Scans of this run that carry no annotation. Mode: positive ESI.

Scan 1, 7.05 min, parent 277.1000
69.0326 ; intensité 15.1
91.0557 ; intensité 27.6
95.0481 ; intensité 16.3
97.0289 ; intensité 43.8
105.0690 ; intensité 31.1
111.0064 ; intensité 100.0
119.0850 ; intensité 37.0
133.0652 ; intensité 24.4
137.0590 ; intensité 19.8
147.0800 ; intensité 41.1
148.0870 ; intensité 13.6
167.0865 ; intensité 13.2
175.0749 ; intensité 52.4
185.0951 ; intensité 36.7
195.0772 ; intensité 14.2
213.0897 ; intensité 52.9
231.1077 ; intensité 14.3
259.0935 ; intensité 38.3

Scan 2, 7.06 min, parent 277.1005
69.0320 ; intensité 21.4
91.0548 ; intensité 29.1
93.0680 ; intensité 18.9
97.0276 ; intensité 67.7
105.0693 ; intensité 33.7
111.0079 ; intensité 100.0
119.0840 ; intensité 36.6
133.0642 ; intensité 24.1
137.0596 ; intensité 18.1
147.0777 ; intensité 52.5
157.1012 ; intensité 26.5
175.0732 ; intensité 54.6
185.0962 ; intensité 44.9
195.0775 ; intensité 26.7
213.0903 ; intensité 55.6
231.1026 ; intensité 20.0
241.0882 ; intensité 19.6
259.0971 ; intensité 47.5

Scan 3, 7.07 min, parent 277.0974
97.0301 ; intensité 45.5
105.0715 ; intensité 31.8
109.1005 ; intensité 15.3
111.0072 ; intensité 100.0
119.0871 ; intensité 40.8
133.0630 ; intensité 23.1
134.0703 ; intensité 15.7
137.0593 ; intensité 15.9
147.0791 ; intensité 67.2
157.1022 ; intensité 17.4
167.0858 ; intensité 15.5
175.0746 ; intensité 49.3
185.0936 ; intensité 32.4
213.0914 ; intensité 56.2
231.1015 ; intensité 18.6
241.0855 ; intensité 16.6
259.0970 ; intensité 35.0
260.0920 ; intensité 14.1

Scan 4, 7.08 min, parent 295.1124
69.0331 ; intensité 17.1
91.0535 ; intensité 47.4
95.0486 ; intensité 32.6
97.0287 ; intensité 80.1
105.0677 ; intensité 25.1
109.1010 ; intensité 32.6
111.0077 ; intensité 26.0
119.0845 ; intensité 59.0
133.0659 ; intensité 19.5
147.0815 ; intensité 94.5
157.1004 ; intensité 16.6
175.0750 ; intensité 47.6
185.0967 ; intensité 69.5
195.0814 ; intensité 16.0
213.0913 ; intensité 77.6
231.0996 ; intensité 24.0
241.0854 ; intensité 27.4
259.0943 ; intensité 100.0

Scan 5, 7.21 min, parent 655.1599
163.0452 ; intensité 6.0
177.0532 ; intensité 43.4
207.0651 ; intensité 29.0
208.0715 ; intensité 7.5
287.0559 ; intensité 100.0
288.0548 ; intensité 23.4
339.1046 ; intensité 7.2
369.1111 ; intensité 5.8
485.1637 ; intensité 4.3

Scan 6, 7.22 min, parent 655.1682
177.0547 ; intensité 38.9
207.0641 ; intensité 35.6
287.0539 ; intensité 100.0
288.0558 ; intensité 11.7
301.0673 ; intensité 6.4
301.1097 ; intensité 4.9
339.1159 ; intensité 14.5
369.1081 ; intensité 5.8
479.1568 ; intensité 4.2

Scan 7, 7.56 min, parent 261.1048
91.0582 ; intensité 5.5
95.0122 ; intensité 100.0
96.0188 ; intensité 9.6
105.0677 ; intensité 14.1
106.0800 ; intensité 7.4
111.0497 ; intensité 5.7
123.0528 ; intensité 9.1
131.0906 ; intensité 8.4
133.0649 ; intensité 13.5
147.0761 ; intensité 7.7
148.0855 ; intensité 6.7
169.1067 ; intensité 10.0
175.0764 ; intensité 6.4
184.1071 ; intensité 4.8
197.0989 ; intensité 9.1
207.0782 ; intensité 7.6
243.1003 ; intensité 8.2
243.1407 ; intensité 4.8

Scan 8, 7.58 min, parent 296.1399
81.0690 ; intensité 8.6
95.0130 ; intensité 100.0
97.0269 ; intensité 10.9
105.0700 ; intensité 11.5
123.0783 ; intensité 8.0
133.0658 ; intensité 10.6
147.0813 ; intensité 15.6
149.0975 ; intensité 16.4
151.0821 ; intensité 12.0
161.0620 ; intensité 6.8
175.0752 ; intensité 13.8
187.1056 ; intensité 8.9
197.0952 ; intensité 16.9
215.1047 ; intensité 12.2
243.1024 ; intensité 72.3
244.1087 ; intensité 28.4
261.1097 ; intensité 24.3
262.1798 ; intensité 8.8

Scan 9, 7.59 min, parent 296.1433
95.0128 ; intensité 100.0
97.0272 ; intensité 16.1
105.0719 ; intensité 7.6
111.0449 ; intensité 7.3
119.0822 ; intensité 8.4
133.0665 ; intensité 10.2
147.0796 ; intensité 19.8
149.1013 ; intensité 11.7
151.0769 ; intensité 7.7
175.0749 ; intensité 16.6
176.0716 ; intensité 5.9
187.0783 ; intensité 6.6
197.0948 ; intensité 12.5
215.1078 ; intensité 15.4
225.0939 ; intensité 14.2
243.0996 ; intensité 90.3
244.1090 ; intensité 14.3
261.1088 ; intensité 13.8

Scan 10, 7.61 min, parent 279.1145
85.0300 ; intensité 6.1
95.0124 ; intensité 100.0
95.0492 ; intensité 4.0
96.0170 ; intensité 4.6
97.0265 ; intensité 11.2
105.0703 ; intensité 11.1
119.0837 ; intensité 8.9
121.0632 ; intensité 3.1
133.0645 ; intensité 9.1
147.0827 ; intensité 9.2
149.0541 ; intensité 3.0
169.1011 ; intensité 3.2
175.0763 ; intensité 8.4
197.1033 ; intensité 5.0
215.1042 ; intensité 7.1
225.0904 ; intensité 9.5
243.1017 ; intensité 14.3
244.1003 ; intensité 6.3

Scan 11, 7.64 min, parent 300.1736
79.0522 ; intensité 2.6
91.0543 ; intensité 3.2
93.0733 ; intensité 5.1
95.0493 ; intensité 9.4
107.0899 ; intensité 7.3
123.0442 ; intensité 45.6
123.1122 ; intensité 2.6
124.0489 ; intensité 3.4
125.0243 ; intensité 3.2
135.1167 ; intensité 11.8
137.0578 ; intensité 5.3
141.0503 ; intensité 3.5
157.0970 ; intensité 2.8
165.0558 ; intensité 23.5
166.0535 ; intensité 3.9
178.0988 ; intensité 2.6
183.0638 ; intensité 100.0
184.0709 ; intensité 9.1

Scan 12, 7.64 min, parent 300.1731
79.0550 ; intensité 3.8
83.0500 ; intensité 2.8
93.0720 ; intensité 5.0
95.0490 ; intensité 15.1
107.0877 ; intensité 4.3
121.0999 ; intensité 3.9
123.0443 ; intensité 39.7
124.0459 ; intensité 3.7
125.0212 ; intensité 4.2
131.0858 ; intensité 2.9
135.1149 ; intensité 10.5
137.0559 ; intensité 7.6
141.0540 ; intensité 4.0
163.0759 ; intensité 3.3
165.0531 ; intensité 22.8
183.0661 ; intensité 100.0
184.0665 ; intensité 12.8
201.1355 ; intensité 2.9

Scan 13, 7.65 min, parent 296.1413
95.0133 ; intensité 100.0
97.0286 ; intensité 12.4
105.0669 ; intensité 12.0
119.0875 ; intensité 7.3
131.0877 ; intensité 8.9
133.0621 ; intensité 11.5
147.0818 ; intensité 9.2
149.0970 ; intensité 12.8
151.0716 ; intensité 10.8
163.0718 ; intensité 8.8
167.0755 ; intensité 7.3
175.0766 ; intensité 17.4
197.0971 ; intensité 11.2
215.1098 ; intensité 11.5
225.0910 ; intensité 19.5
243.1009 ; intensité 87.4
244.1020 ; intensité 16.1
261.1154 ; intensité 10.5

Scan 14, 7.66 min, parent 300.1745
67.0537 ; intensité 2.8
69.0693 ; intensité 3.1
91.0542 ; intensité 3.1
93.0708 ; intensité 12.6
95.0489 ; intensité 14.2
107.0861 ; intensité 3.9
109.0653 ; intensité 3.0
119.0829 ; intensité 3.2
121.0950 ; intensité 3.1
123.0446 ; intensité 48.9
124.0454 ; intensité 5.1
135.1140 ; intensité 6.9
137.0603 ; intensité 2.9
141.0564 ; intensité 2.9
165.0556 ; intensité 21.3
183.0654 ; intensité 100.0
184.0686 ; intensité 8.7
185.0630 ; intensité 3.0

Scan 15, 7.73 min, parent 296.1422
95.0116 ; intensité 14.4
107.0481 ; intensité 10.2
125.0577 ; intensité 35.5
143.0839 ; intensité 19.3
145.0660 ; intensité 10.6
151.0761 ; intensité 12.8
157.0988 ; intensité 10.6
167.0698 ; intensité 38.0
169.0996 ; intensité 57.0
171.1152 ; intensité 11.0
187.1102 ; intensité 14.5
197.0975 ; intensité 65.5
198.1046 ; intensité 11.9
215.1066 ; intensité 33.3
225.0875 ; intensité 43.7
243.1004 ; intensité 100.0
244.1060 ; intensité 14.0
261.1035 ; intensité 11.8

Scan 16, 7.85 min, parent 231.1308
58.9662 ; intensité 6.5
79.0549 ; intensité 13.3
81.0696 ; intensité 7.0
83.0854 ; intensité 5.8
91.0548 ; intensité 7.2
93.0690 ; intensité 31.3
94.0718 ; intensité 4.2
95.0133 ; intensité 100.0
96.0211 ; intensité 4.2
105.0711 ; intensité 10.4
121.1025 ; intensité 18.6
123.0434 ; intensité 5.0
129.0708 ; intensité 6.3
147.0780 ; intensité 4.9

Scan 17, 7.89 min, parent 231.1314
79.0542 ; intensité 12.2
81.0711 ; intensité 4.3
91.0523 ; intensité 10.6
93.0716 ; intensité 21.6
94.0723 ; intensité 3.9
95.0122 ; intensité 100.0
96.0164 ; intensité 9.1
105.0700 ; intensité 10.6
109.0614 ; intensité 7.5
119.0840 ; intensité 5.4
121.1024 ; intensité 33.3
122.0837 ; intensité 4.6

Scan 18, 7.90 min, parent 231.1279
67.0179 ; intensité 4.9
81.0703 ; intensité 13.4
91.0557 ; intensité 4.9
93.0712 ; intensité 26.5
95.0127 ; intensité 100.0
96.0139 ; intensité 11.8
103.0565 ; intensité 5.6
105.0704 ; intensité 11.1
119.0840 ; intensité 8.8
121.1012 ; intensité 33.1
128.0622 ; intensité 4.9
133.0564 ; intensité 9.0
147.0943 ; intensité 5.0
148.0896 ; intensité 5.1
154.0769 ; intensité 5.3

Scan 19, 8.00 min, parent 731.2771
183.0570 ; intensité 4.0
207.0660 ; intensité 100.0
208.0671 ; intensité 12.9
225.0712 ; intensité 13.7
225.1908 ; intensité 3.2
226.0775 ; intensité 4.2
323.1223 ; intensité 3.5
327.1600 ; intensité 3.1
351.1150 ; intensité 4.2
369.1140 ; intensité 27.9
370.1578 ; intensité 3.2

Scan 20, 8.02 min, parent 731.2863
137.0605 ; intensité 3.5
162.0735 ; intensité 2.1
207.0646 ; intensité 100.0
208.0693 ; intensité 9.0
225.0801 ; intensité 10.1
327.1556 ; intensité 4.3
345.1584 ; intensité 2.2
351.0986 ; intensité 2.6
369.1161 ; intensité 22.1
370.1271 ; intensité 4.6

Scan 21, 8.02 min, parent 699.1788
97.0253 ; intensité 7.7
207.0680 ; intensité 34.8
208.0679 ; intensité 5.6
301.0667 ; intensité 11.8
331.0819 ; intensité 100.0
332.0861 ; intensité 13.9
332.1874 ; intensité 5.5
333.0826 ; intensité 5.2
369.1209 ; intensité 5.3
699.1732 ; intensité 6.2

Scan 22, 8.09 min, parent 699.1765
131.0432 ; intensité 2.7
177.0548 ; intensité 26.6
195.0599 ; intensité 4.2
207.0654 ; intensité 22.0
208.0676 ; intensité 4.5
317.1731 ; intensité 2.4
331.0827 ; intensité 100.0
331.2542 ; intensité 2.8
332.0832 ; intensité 23.0
333.0801 ; intensité 3.3
339.1044 ; intensité 4.4
369.1159 ; intensité 5.7
421.0909 ; intensité 2.3
537.1821 ; intensité 2.3
699.1689 ; intensité 5.4

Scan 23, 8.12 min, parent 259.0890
91.0554 ; intensité 6.1
93.0763 ; intensité 7.2
95.0122 ; intensité 100.0
96.0149 ; intensité 6.8
96.0524 ; intensité 7.3
117.0671 ; intensité 7.3
119.0872 ; intensité 9.8
121.0650 ; intensité 11.7
123.0407 ; intensité 6.5
129.0710 ; intensité 8.1
135.0420 ; intensité 6.9
137.0221 ; intensité 29.6
143.0866 ; intensité 7.4
149.0618 ; intensité 11.7
163.0743 ; intensité 9.6
185.0950 ; intensité 6.9
213.0960 ; intensité 8.4
241.0836 ; intensité 6.3

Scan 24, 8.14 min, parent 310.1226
95.0480 ; intensité 42.6
105.0349 ; intensité 14.5
107.0866 ; intensité 23.6
123.0448 ; intensité 67.3
135.0817 ; intensité 90.5
137.0621 ; intensité 13.1
163.0738 ; intensité 48.7
165.0561 ; intensité 50.7
173.0919 ; intensité 17.1
183.0655 ; intensité 100.0
187.0754 ; intensité 24.5
197.0594 ; intensité 15.6
201.0925 ; intensité 29.2
211.0802 ; intensité 22.5
215.0751 ; intensité 28.7
229.0853 ; intensité 30.0
239.0661 ; intensité 56.3
257.0762 ; intensité 24.4

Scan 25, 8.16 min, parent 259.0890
91.0542 ; intensité 12.1
93.0685 ; intensité 10.6
95.0128 ; intensité 100.0
96.0122 ; intensité 5.2
97.0265 ; intensité 3.9
121.0654 ; intensité 14.5
123.0497 ; intensité 4.3
135.0818 ; intensité 6.0
137.0226 ; intensité 12.8
145.0626 ; intensité 6.2
147.0808 ; intensité 6.8
149.0573 ; intensité 11.1
155.0814 ; intensité 3.9
177.0537 ; intensité 4.0
185.0972 ; intensité 4.6
198.0662 ; intensité 9.3
213.0914 ; intensité 7.2
241.0865 ; intensité 5.5

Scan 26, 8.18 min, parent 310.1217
105.0329 ; intensité 27.8
107.0856 ; intensité 32.8
123.0463 ; intensité 28.2
135.0807 ; intensité 60.4
137.0608 ; intensité 31.5
142.0729 ; intensité 15.5
155.0874 ; intensité 25.5
163.0730 ; intensité 41.6
165.0548 ; intensité 21.0
169.0652 ; intensité 20.0
171.0781 ; intensité 26.0
183.0723 ; intensité 43.4
187.0775 ; intensité 20.7
201.0902 ; intensité 70.1
211.0728 ; intensité 20.0
229.0865 ; intensité 45.0
239.0688 ; intensité 100.0
257.0804 ; intensité 53.3

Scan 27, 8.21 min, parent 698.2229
175.0338 ; intensité 2.1
177.0533 ; intensité 5.1
207.0650 ; intensité 100.0
208.0699 ; intensité 10.1
291.0852 ; intensité 4.2
299.1171 ; intensité 2.2
383.0953 ; intensité 14.0
384.1031 ; intensité 2.2
457.1314 ; intensité 4.4

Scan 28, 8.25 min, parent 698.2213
175.0432 ; intensité 5.4
176.0414 ; intensité 2.7
177.0506 ; intensité 5.4
186.1881 ; intensité 4.2
193.0887 ; intensité 2.6
207.0653 ; intensité 100.0
208.0710 ; intensité 11.0
209.1525 ; intensité 2.9
291.0953 ; intensité 2.6
299.1133 ; intensité 3.9
331.0741 ; intensité 3.5
369.1348 ; intensité 2.5
383.0973 ; intensité 15.4
384.0969 ; intensité 3.2
457.1284 ; intensité 6.0

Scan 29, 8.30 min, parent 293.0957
79.0542 ; intensité 9.9
91.0542 ; intensité 14.7
95.0477 ; intensité 12.8
105.0713 ; intensité 8.5
107.0855 ; intensité 100.0
108.0883 ; intensité 12.8
123.0436 ; intensité 18.0
125.0586 ; intensité 10.9
135.0801 ; intensité 95.5
136.0831 ; intensité 11.4
155.0854 ; intensité 7.7
159.0806 ; intensité 7.7
163.0753 ; intensité 16.7
173.0965 ; intensité 7.8
183.0764 ; intensité 13.3
201.0912 ; intensité 9.9
211.0744 ; intensité 11.0
229.0879 ; intensité 9.5

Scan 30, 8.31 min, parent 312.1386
91.0543 ; intensité 23.1
95.0469 ; intensité 25.8
97.0293 ; intensité 50.8
107.0843 ; intensité 71.4
119.0858 ; intensité 33.6
123.0466 ; intensité 23.1
131.0857 ; intensité 55.1
135.0806 ; intensité 100.0
147.0802 ; intensité 62.6
149.0939 ; intensité 22.6
159.0814 ; intensité 24.2
163.0766 ; intensité 71.6
177.0895 ; intensité 27.9
183.0658 ; intensité 28.7
185.0942 ; intensité 27.9
213.0928 ; intensité 33.5
231.1041 ; intensité 39.6
259.0969 ; intensité 30.3

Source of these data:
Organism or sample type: Eremophila rhegos
Instrument: micrOTOF-Q II
Preparation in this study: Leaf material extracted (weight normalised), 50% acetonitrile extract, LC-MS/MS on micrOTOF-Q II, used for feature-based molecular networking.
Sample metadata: phylogenetic clade: h10; setting: eremean; material: leaf extract
Project: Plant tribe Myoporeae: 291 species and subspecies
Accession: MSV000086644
